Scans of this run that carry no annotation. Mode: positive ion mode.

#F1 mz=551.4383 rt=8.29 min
Strong (above 30% of base peak) at m/z 295.1929 313.2018 331.2161.
Medium (10-30%) at m/z 155.1770 166.0873 223.0627 264.2693 280.9088 296.2000 312.8802 314.2090 328.7488 332.2207.
Weak (below 10%) at m/z 367.2373.

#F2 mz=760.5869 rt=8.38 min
Strong (above 30% of base peak) at m/z 184.0727.
Medium (10-30%) at m/z 125.0011 185.0817 474.4014 479.0391.
Weak (below 10%) at m/z 101.0313 146.9783 183.0175 415.1629 492.8314 537.8336 574.4926 596.9942 757.5549.

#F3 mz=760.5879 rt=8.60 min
Strong (above 30% of base peak) at m/z 184.0726.
Medium (10-30%) at m/z 372.9388 494.8248 574.2354 757.5551.
Weak (below 10%) at m/z 104.1070 146.9788 185.0744 186.0787 289.2098 303.0977 383.2213 648.2372 652.0913.

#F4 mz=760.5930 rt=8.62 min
Strong (above 30% of base peak) at m/z 184.0712.
Medium (10-30%) at m/z 146.9791 185.0730 196.2072 226.9500 265.2597 396.8062 406.8887 504.3593 552.4949 573.4913.
Weak (below 10%) at m/z 104.1048 575.4791 698.4602.

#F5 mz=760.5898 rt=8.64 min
Strong (above 30% of base peak) at m/z 184.0721.
Medium (10-30%) at m/z 124.9986 158.9631 185.0677 292.9552 340.3050 385.2439 401.2157 478.3377 527.9755 648.6866 698.5256.
Weak (below 10%) at m/z 547.0876 758.5502.

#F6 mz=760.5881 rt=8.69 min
Strong (above 30% of base peak) at m/z 184.0730.
Medium (10-30%) at m/z 185.0762 552.5214.
Weak (below 10%) at m/z 109.1006 128.9498 186.0732 397.3258 398.3056 401.2164 431.8777 575.4846 614.8135 697.4812 699.5680.

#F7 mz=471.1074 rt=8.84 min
Strong (above 30% of base peak) at m/z 116.0522 172.1140.
Medium (10-30%) at m/z 102.0735 117.0557 163.0109.
Weak (below 10%) at m/z 118.0517 128.1414 173.1088 221.0922 309.9782 351.0882 356.0658 394.3120 398.2898.

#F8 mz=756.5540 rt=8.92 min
Strong (above 30% of base peak) at m/z 146.9818 184.0706.
Medium (10-30%) at m/z 124.9942 125.1321 185.0773 379.3062 390.3178 391.3395 479.3214 573.4747 574.4694 602.4580 625.9533 756.5596.

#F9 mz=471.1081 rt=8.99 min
Strong (above 30% of base peak) at m/z 116.0521 172.1151.
Medium (10-30%) at m/z 118.0472 127.9960 166.9908 173.1151 264.9844 268.0248 286.0340 341.2450 377.2329 394.3022 399.2105 412.3091.

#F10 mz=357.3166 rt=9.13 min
Strong (above 30% of base peak) at m/z 116.0630 167.9683 184.0594 189.1441 197.7669 198.1529 207.1583 216.1688 225.2237 239.2365 254.1317 274.2117 314.2035 341.1595.

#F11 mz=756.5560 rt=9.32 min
Strong (above 30% of base peak) at m/z 184.0698 697.4763.
Medium (10-30%) at m/z 146.9808 281.0522 286.8769 318.8894 362.8486 434.0456 441.2434 551.4871 573.4818 593.6839 698.4739 699.4724.

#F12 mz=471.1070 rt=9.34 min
Strong (above 30% of base peak) at m/z 116.0540 172.1144.
Medium (10-30%) at m/z 116.0119 128.1496 129.1461 172.0791 173.1192 174.1108 203.9032 215.1235 234.0393 250.8993 405.1973 469.3718.

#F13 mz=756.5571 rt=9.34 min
Strong (above 30% of base peak) at m/z 146.9800 184.0705.
Medium (10-30%) at m/z 135.1194 152.0539 158.9656 261.1939 367.1763 419.2611 459.1260 551.4966 573.4798 574.4858 756.5544.
Weak (below 10%) at m/z 713.9746.

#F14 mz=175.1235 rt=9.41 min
Strong (above 30% of base peak) at m/z 159.0905 160.0982.
Medium (10-30%) at m/z 107.0721 115.0585 132.0728 138.0924 145.0682 146.0787 146.1013 147.0873 148.1105 158.0981 161.0988 171.1074.

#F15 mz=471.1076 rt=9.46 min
Strong (above 30% of base peak) at m/z 172.1144.
Medium (10-30%) at m/z 116.0506 117.0596 128.1441 172.0009 176.9871 198.8654 207.0191 207.8842 246.8551 278.2253 284.0140 313.2744 469.3744.

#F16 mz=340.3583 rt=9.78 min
Strong (above 30% of base peak) at m/z 102.0892 340.3557.
Medium (10-30%) at m/z 88.0777 114.0876 116.1031 121.1034 130.1197 140.8945 144.1377 145.1375 200.9179 215.2284 240.2378 250.2663.

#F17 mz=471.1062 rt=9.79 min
Strong (above 30% of base peak) at m/z 116.0514 172.1139.
Medium (10-30%) at m/z 128.1451 129.9859 142.9962 156.9764 173.1162 184.8860 278.9519 287.0349 288.0293 318.9174 381.3071 413.1867.

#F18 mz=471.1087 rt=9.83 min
Strong (above 30% of base peak) at m/z 116.0536 172.1149.
Medium (10-30%) at m/z 128.1399 134.9967 184.8945 197.9883 208.0732 221.0117 229.0548 236.8803 298.0387 308.8020 352.0904 354.7974.

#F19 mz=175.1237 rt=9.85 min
Strong (above 30% of base peak) at m/z 145.0746 146.0822 159.0888 160.0981.
Medium (10-30%) at m/z 132.0779 133.0739 144.0587 147.0889 148.1114 157.0951 161.1024 161.1265 162.1201 175.1242.

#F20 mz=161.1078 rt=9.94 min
Strong (above 30% of base peak) at m/z 132.0780 145.0744 146.0848.
Medium (10-30%) at m/z 105.0570 106.0644 107.0461 120.0718 121.0883 131.0591 143.0678 144.0799 147.1038 159.0904 161.1059.

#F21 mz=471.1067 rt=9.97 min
Strong (above 30% of base peak) at m/z 116.0526 128.1378 172.1142.
Medium (10-30%) at m/z 107.9670 118.0501 171.9747 173.1190 221.1331 280.8521 286.0374 321.1699 363.1819 407.1493 417.3372.

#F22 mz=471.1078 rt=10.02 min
Strong (above 30% of base peak) at m/z 116.0520 172.1134.
Medium (10-30%) at m/z 94.9563 102.8766 117.0553 128.1445 157.0905 173.1244 175.1108 229.8925 286.0340 325.8116 433.3952 468.2651.

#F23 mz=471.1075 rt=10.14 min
Strong (above 30% of base peak) at m/z 116.0531 172.1132.
Medium (10-30%) at m/z 96.9196 101.0229 122.0980 159.1884 165.9715 173.1144 193.0518 221.0645 221.9347 329.1681 415.3718 469.3015.

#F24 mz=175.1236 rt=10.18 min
Strong (above 30% of base peak) at m/z 145.0757 158.0920 159.0891 160.0983.
Medium (10-30%) at m/z 118.0660 130.0646 132.0784 133.0703 134.0967 135.0865 146.0898 147.0926 161.1017 175.1248.

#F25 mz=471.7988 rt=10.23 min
Strong (above 30% of base peak) at m/z 172.1136.
Medium (10-30%) at m/z 109.0608 116.0536 117.0552 122.1422 128.1433 173.1126 184.8860 189.0109 190.1315 269.1215 286.0303 293.0810 470.2594.

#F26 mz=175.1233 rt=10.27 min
Strong (above 30% of base peak) at m/z 145.0772 158.0960 159.0908 160.0993 175.1209.
Medium (10-30%) at m/z 95.0571 118.0664 119.0687 145.1233 146.0875 147.0979 148.1086 161.1025 173.1121.

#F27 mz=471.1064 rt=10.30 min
Strong (above 30% of base peak) at m/z 116.0502 172.1133.
Medium (10-30%) at m/z 126.1105 128.1399 133.0833 172.1467 173.1152 174.1132 184.8928 268.0393 286.0303 307.0464 359.0658 469.2765.

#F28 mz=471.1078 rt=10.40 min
Strong (above 30% of base peak) at m/z 116.0515 172.1135.
Medium (10-30%) at m/z 94.0710 106.9468 117.0544 128.1471 173.1188 174.1677 184.8878 240.9543 302.2571 308.2266 311.1420 469.3847.

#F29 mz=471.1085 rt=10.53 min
Strong (above 30% of base peak) at m/z 116.0509 172.1144 173.1149.
Medium (10-30%) at m/z 128.9538 137.1821 174.1118 199.0501 208.0644 213.0744 253.2038 261.9075 272.0032 288.0227 373.0718.

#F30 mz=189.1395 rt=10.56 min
Strong (above 30% of base peak) at m/z 132.0800 145.0868 159.0895 160.0971 171.0870 172.1071 173.1087 174.1121.
Medium (10-30%) at m/z 107.0676 128.9646 133.0863 146.0797 146.0938 147.0994.

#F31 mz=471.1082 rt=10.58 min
Strong (above 30% of base peak) at m/z 116.0506 172.1140.
Medium (10-30%) at m/z 128.1439 128.1692 173.1191 174.1200 180.0908 184.8856 286.0304 322.0721 408.7759 469.3155.
Weak (below 10%) at m/z 182.9633 286.8227.

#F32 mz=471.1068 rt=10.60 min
Strong (above 30% of base peak) at m/z 116.0520 172.1143.
Medium (10-30%) at m/z 128.1395 186.1167 193.0888 203.0639 215.0161 220.1057 240.2016 268.0109 286.0289 288.0374 325.7813 471.1025.

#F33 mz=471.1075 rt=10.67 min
Strong (above 30% of base peak) at m/z 116.0530 172.1160.
Medium (10-30%) at m/z 129.1441 140.9279 174.1176 235.0358 302.2189 319.8175 366.1717.
Weak (below 10%) at m/z 122.0986 128.1436 184.0630 272.2175 318.7894.

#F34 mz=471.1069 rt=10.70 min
Strong (above 30% of base peak) at m/z 116.0512 172.1161.
Medium (10-30%) at m/z 107.9626 117.0538 118.0512 128.1432 130.1490 173.1191 216.8973 226.9553 265.9591 318.7962 361.7952 471.1135.

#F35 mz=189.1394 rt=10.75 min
Strong (above 30% of base peak) at m/z 158.0946 159.0896 160.1077 171.0885 173.1033 174.1113.
Medium (10-30%) at m/z 106.0652 120.0781 130.0644 132.0826 148.1069 162.1067 169.0674 175.1165.

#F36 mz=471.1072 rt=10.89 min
Strong (above 30% of base peak) at m/z 172.1135.
Medium (10-30%) at m/z 96.8750 128.1433 173.1189 286.0270.
Weak (below 10%) at m/z 63.9042 107.9664 156.9861 159.0712 190.0881 205.0952 215.1268 220.9295 469.2520.

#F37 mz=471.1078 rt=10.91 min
Strong (above 30% of base peak) at m/z 116.0519 172.1137.
Medium (10-30%) at m/z 91.9779 120.1327 171.0004 176.0276 286.0381 304.2715 380.3171 386.1924 471.1070.
Weak (below 10%) at m/z 151.9653 189.0469 213.0077.

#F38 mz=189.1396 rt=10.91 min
Strong (above 30% of base peak) at m/z 145.0764 159.0897 160.0985 173.1056 174.1136.
Medium (10-30%) at m/z 120.0797 121.0838 146.0921 147.0859 161.1126 171.0917 172.1064 175.1200 189.1391.

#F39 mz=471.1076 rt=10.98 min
Strong (above 30% of base peak) at m/z 116.0525 172.1142.
Medium (10-30%) at m/z 107.9673 109.0778 123.9406 128.1380 129.9877 135.0018 136.0043 158.9660 173.1182 217.1093 441.3321 469.3600.

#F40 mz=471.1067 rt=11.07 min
Strong (above 30% of base peak) at m/z 116.0523 172.1131.
Medium (10-30%) at m/z 128.1438 135.0095 164.1556 173.1135 187.1573 203.0610 292.8844 337.0994 340.3534.
Weak (below 10%) at m/z 129.9910 151.1482 166.0313.

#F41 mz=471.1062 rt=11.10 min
Strong (above 30% of base peak) at m/z 116.0514 172.1145.
Medium (10-30%) at m/z 118.0497 128.1426 135.0043 154.0176 156.9848 170.0921 173.1090 181.1151 204.0891 319.9956 379.3188 471.1104.

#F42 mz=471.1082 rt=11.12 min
Strong (above 30% of base peak) at m/z 116.0520 172.1140 173.1170.
Medium (10-30%) at m/z 124.1197 128.1446 131.9228 172.8575 173.0222 198.9608 274.9013 286.0427 288.0377 454.3359 471.1013.

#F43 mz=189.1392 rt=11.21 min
Strong (above 30% of base peak) at m/z 156.0764 159.0898 171.0903 173.1058 174.1141.
Medium (10-30%) at m/z 108.9029 130.0635 145.0820 146.0820 160.1088 161.1048 162.1179 172.1055 185.1079.

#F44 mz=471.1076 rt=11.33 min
Strong (above 30% of base peak) at m/z 116.0507 172.1133.
Medium (10-30%) at m/z 117.0631 173.1109 201.0210 213.9685 288.0268 318.7912.
Weak (below 10%) at m/z 107.9642 129.9896 133.9926 333.1824 444.2156 451.3532.

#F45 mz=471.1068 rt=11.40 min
Strong (above 30% of base peak) at m/z 116.0529 172.1146.
Medium (10-30%) at m/z 90.9755 118.0463 128.1425 160.9577 175.1134 195.1470 200.9517 268.0231 286.0250 337.0886 381.7967 385.1890.

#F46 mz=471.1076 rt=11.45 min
Strong (above 30% of base peak) at m/z 116.0529 172.1144.
Medium (10-30%) at m/z 118.0458 129.1349 172.1440 289.1588 471.1136.
Weak (below 10%) at m/z 46.0661 183.0900 184.8958 209.0732 307.8003 332.0352 374.3416.

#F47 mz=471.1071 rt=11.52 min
Strong (above 30% of base peak) at m/z 116.0508 172.1132.
Medium (10-30%) at m/z 118.0424 156.9830 217.1929 270.0186 286.0285 417.3721.
Weak (below 10%) at m/z 128.1418 151.0715 208.9802 223.0440 386.1837 414.2656.

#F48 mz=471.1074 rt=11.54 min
Strong (above 30% of base peak) at m/z 116.0508 172.1138.
Medium (10-30%) at m/z 117.0612 158.9613 166.1224 173.1123 174.8023 286.0342 317.1960 336.1812 467.2607 469.4515 471.1107.
Weak (below 10%) at m/z 203.1021.

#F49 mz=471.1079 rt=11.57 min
Strong (above 30% of base peak) at m/z 116.0535 172.1144.
Medium (10-30%) at m/z 360.1568.
Weak (below 10%) at m/z 85.9980 118.0472 118.9719 173.1146 184.8788 209.0820 231.0947 266.0056 269.0243 286.0338 296.0275.

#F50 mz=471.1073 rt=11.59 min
Strong (above 30% of base peak) at m/z 116.0521 172.1141.
Medium (10-30%) at m/z 97.1002 117.0555 129.9839 132.9873 133.0882 168.9707 224.1545 270.0313 286.0391 330.1934.
Weak (below 10%) at m/z 171.9620 200.8620.

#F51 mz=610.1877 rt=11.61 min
Strong (above 30% of base peak) at m/z 149.0446 221.0836 266.9994 281.0507 299.0600 355.0696.
Medium (10-30%) at m/z 147.0643 167.0573 222.0866 239.0949 285.0074 287.0060 356.0721 416.0419.

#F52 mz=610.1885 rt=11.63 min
Strong (above 30% of base peak) at m/z 149.0448 221.0837 239.0942 281.0497 285.0114 355.0697 356.0722.
Medium (10-30%) at m/z 147.0663 266.9987 299.0625 326.9623 357.0686 400.9904 415.0342.

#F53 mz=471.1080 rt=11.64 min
Strong (above 30% of base peak) at m/z 116.0531 172.1154.
Medium (10-30%) at m/z 117.0451 118.0477 129.9866 130.1544 153.0101 173.1188 174.0815 203.0388 241.0690 267.1136 350.1135 471.1021.

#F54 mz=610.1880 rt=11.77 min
Strong (above 30% of base peak) at m/z 221.0841 285.0099 355.0679 356.0688 400.9844.
Medium (10-30%) at m/z 147.0639 225.0433 239.0921 266.9988 281.0469 299.0596 357.0639 358.0647 415.0400.

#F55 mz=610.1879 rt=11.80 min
Strong (above 30% of base peak) at m/z 149.0454 221.0815 239.0930 266.9996 281.0471 285.0069 355.0666 356.0658 357.0668.
Medium (10-30%) at m/z 222.0872 225.0431 240.0979 299.0611 401.9843.

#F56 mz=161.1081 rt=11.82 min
Strong (above 30% of base peak) at m/z 145.0749 146.0844 161.1068.
Medium (10-30%) at m/z 104.0458 118.0629 120.0812 130.0656 131.0608 132.0624 133.0772 144.0813 147.0835 147.1005 159.0894.

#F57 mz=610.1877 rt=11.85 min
Strong (above 30% of base peak) at m/z 149.0435 281.0482 285.0109 286.0126 355.0659 356.0677 418.9890.
Medium (10-30%) at m/z 147.0611 150.0417 239.0970 240.0953 266.9977 326.9651 400.9822.

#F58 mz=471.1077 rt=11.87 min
Strong (above 30% of base peak) at m/z 116.0538 172.1137.
Medium (10-30%) at m/z 117.0532 118.0452 127.1112 128.1458 140.1381 162.9956 174.1174 185.8915 264.9524 307.1100 318.7974 379.1402.

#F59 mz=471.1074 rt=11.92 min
Strong (above 30% of base peak) at m/z 116.0534 172.1149 173.1164.
Medium (10-30%) at m/z 117.0571 118.1251 128.1438 129.1484 174.0126 174.1111 180.0457 180.0884 287.0219 288.0291 387.3393.

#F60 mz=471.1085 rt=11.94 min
Strong (above 30% of base peak) at m/z 116.0508 172.1133.
Medium (10-30%) at m/z 90.9786 128.1393 268.0226.
Weak (below 10%) at m/z 129.9814 146.0940 174.1068 288.0311 351.0847 371.1474 386.1899 392.3268 457.3214.

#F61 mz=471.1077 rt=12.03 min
Strong (above 30% of base peak) at m/z 116.0521 172.1138 173.1131.
Medium (10-30%) at m/z 107.9647 117.0525 118.0490 128.1442 134.0899 174.1109 180.1785 200.8527 268.0258 288.0327 432.1735.

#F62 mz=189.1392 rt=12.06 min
Strong (above 30% of base peak) at m/z 159.0893 160.1074 171.0926 172.1046 173.1063 174.1123 189.1366.
Medium (10-30%) at m/z 120.9598 132.0797 144.0758 145.0745 158.0914 161.1080 175.1191.

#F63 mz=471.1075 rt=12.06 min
Strong (above 30% of base peak) at m/z 116.0529 172.1122.
Medium (10-30%) at m/z 174.1112.
Weak (below 10%) at m/z 117.0560 128.1416 146.9104 152.1021 156.9899 173.1128 208.0751 226.9516 236.0320 269.0875 287.0301.

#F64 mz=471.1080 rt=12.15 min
Strong (above 30% of base peak) at m/z 116.0515 172.1139.
Medium (10-30%) at m/z 128.1418 174.1130.
Weak (below 10%) at m/z 117.0534 135.0041 145.9874 173.1161 178.9162 286.0266 355.1432 356.0658 389.4133 468.4727.

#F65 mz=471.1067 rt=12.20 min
Strong (above 30% of base peak) at m/z 116.0518 172.1146.
Medium (10-30%) at m/z 121.0657 128.1427 130.0271 132.9805 135.0018 158.9709 173.1036 184.9735 197.9665 205.1893 337.1834 469.1961.

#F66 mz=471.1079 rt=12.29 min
Strong (above 30% of base peak) at m/z 116.0507 172.1153.
Medium (10-30%) at m/z 117.0568 129.9848 157.9896 173.1226 174.1258 184.8951 294.0224.
Weak (below 10%) at m/z 126.1266 128.1426 184.9790 288.0375 318.2547.

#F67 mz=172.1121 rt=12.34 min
Strong (above 30% of base peak) at m/z 145.0739 156.0811 157.0902 159.0912 160.0991 172.1113.
Medium (10-30%) at m/z 89.1170 105.0712 117.0667 127.8637 133.0862 147.0939 158.0928 170.0976.

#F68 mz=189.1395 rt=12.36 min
Strong (above 30% of base peak) at m/z 158.0936 159.0905 160.1102 171.0895 172.1048 173.1038 174.1134 189.1387.
Medium (10-30%) at m/z 128.9626 130.9654 131.0697 133.0760 146.0924 175.1163.

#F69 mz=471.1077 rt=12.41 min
Strong (above 30% of base peak) at m/z 116.0534 172.1123.
Medium (10-30%) at m/z 77.0323 137.1127 156.9836 173.1163 175.1085 188.2226 200.0679 268.0312 289.1759 354.1094 364.7914 409.2394.

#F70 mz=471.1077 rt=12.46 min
Strong (above 30% of base peak) at m/z 116.0519 172.1142.
Medium (10-30%) at m/z 118.9695 128.1407 129.9865 173.1164 174.1080 199.0028 202.0641 304.1540 364.1641 409.1783 471.1035.
Weak (below 10%) at m/z 226.9408.

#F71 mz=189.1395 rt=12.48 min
Strong (above 30% of base peak) at m/z 146.0844 158.0941 159.0893 160.1081 171.0923 173.1058 174.1152.
Medium (10-30%) at m/z 105.0684 118.9658 130.0615 147.0922 161.0935 172.1027 189.1373.

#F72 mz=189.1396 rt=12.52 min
Strong (above 30% of base peak) at m/z 132.0823 159.0915 171.0907 173.1081 174.1123.
Medium (10-30%) at m/z 106.9032 145.0762 146.0955 158.0922 160.1041 162.1241 172.1065 175.1151 187.1208.

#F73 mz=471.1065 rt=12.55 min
Strong (above 30% of base peak) at m/z 116.0537 172.1146.
Medium (10-30%) at m/z 118.0495 119.0043 128.1447 129.9856 135.0028 156.9857 158.9598 165.9286 174.1128 192.9946 249.1134 468.4119.

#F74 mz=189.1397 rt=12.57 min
Strong (above 30% of base peak) at m/z 159.0946 160.1119 171.0911 173.1070 174.1149.
Medium (10-30%) at m/z 118.9698 128.9618 130.0705 132.0816 144.0789 146.0907 158.0924 172.1046 189.1411.

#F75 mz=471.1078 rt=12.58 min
Strong (above 30% of base peak) at m/z 116.0531 172.1154.
Medium (10-30%) at m/z 117.0502 129.9850 200.9556 208.0764 325.2044.
Weak (below 10%) at m/z 156.9816 168.9711 173.1245 210.0745 316.7987 321.1499 428.1301.

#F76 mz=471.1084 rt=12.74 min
Strong (above 30% of base peak) at m/z 116.0505 172.1153.
Medium (10-30%) at m/z 117.0549 118.0516 128.1394 135.0755 173.1180 174.1058 261.1202 268.0268 270.0151 288.0265 468.4634 471.1041.

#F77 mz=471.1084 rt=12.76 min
Strong (above 30% of base peak) at m/z 116.0523 172.1135.
Medium (10-30%) at m/z 118.0465 129.9875 173.1182 221.0935 268.0229 273.0233 329.1619 453.3292.
Weak (below 10%) at m/z 128.1438 132.9910 269.1137 275.2295.

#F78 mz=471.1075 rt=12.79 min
Strong (above 30% of base peak) at m/z 116.0502 172.1140.
Medium (10-30%) at m/z 129.9899 173.1169 268.0220 271.1470 301.1839.
Weak (below 10%) at m/z 129.1500 155.0350 219.1285 237.1029 388.3947 401.2336 441.2328.

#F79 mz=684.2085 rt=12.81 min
Strong (above 30% of base peak) at m/z 147.0637 149.0448 221.0820 239.0941 299.0628 341.0164 355.0706 359.0255 361.0234 429.0888.
Medium (10-30%) at m/z 281.0512 285.0108 342.0192 360.0284.

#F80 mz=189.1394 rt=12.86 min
Strong (above 30% of base peak) at m/z 145.0855 146.0915 159.0923 171.0889 173.1075 174.1138 189.1406.
Medium (10-30%) at m/z 120.0786 132.0831 133.0882 158.0918 160.1073 172.1035 175.1162.

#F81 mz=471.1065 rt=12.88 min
Strong (above 30% of base peak) at m/z 116.0527 172.1151 173.1165 286.0398.
Medium (10-30%) at m/z 117.0555 128.1415 129.9877 135.0040 174.1138 210.0810 344.1282 413.3009 417.2403 471.1093.

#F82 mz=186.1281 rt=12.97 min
Strong (above 30% of base peak) at m/z 116.9722 128.9614 154.0584 156.0788 157.0844 158.0951 159.0914 160.0969 170.0975 171.0936 172.0956 174.1127 184.1133 186.1270.

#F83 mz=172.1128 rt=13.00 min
Strong (above 30% of base peak) at m/z 115.0539 156.0786 158.0947 159.0911 160.1000.
Medium (10-30%) at m/z 116.0601 117.0576 130.0746 144.0805 145.0745 146.0823 157.0862 170.0951 172.1129.

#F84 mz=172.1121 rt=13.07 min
Strong (above 30% of base peak) at m/z 115.0529 117.0563 128.0589 144.0793 145.0759 156.0783 157.0867 159.0910 160.0967 172.1101.
Medium (10-30%) at m/z 132.0811 146.0791 147.0892 158.0916.

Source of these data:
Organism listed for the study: Bacteria
Instrument: maXis
Sample: health: cystic fibrosis; method: maXis LC-MS/MS; material: bacterial culture; medium: ISP2
Data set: CF sputum bacterial isolates
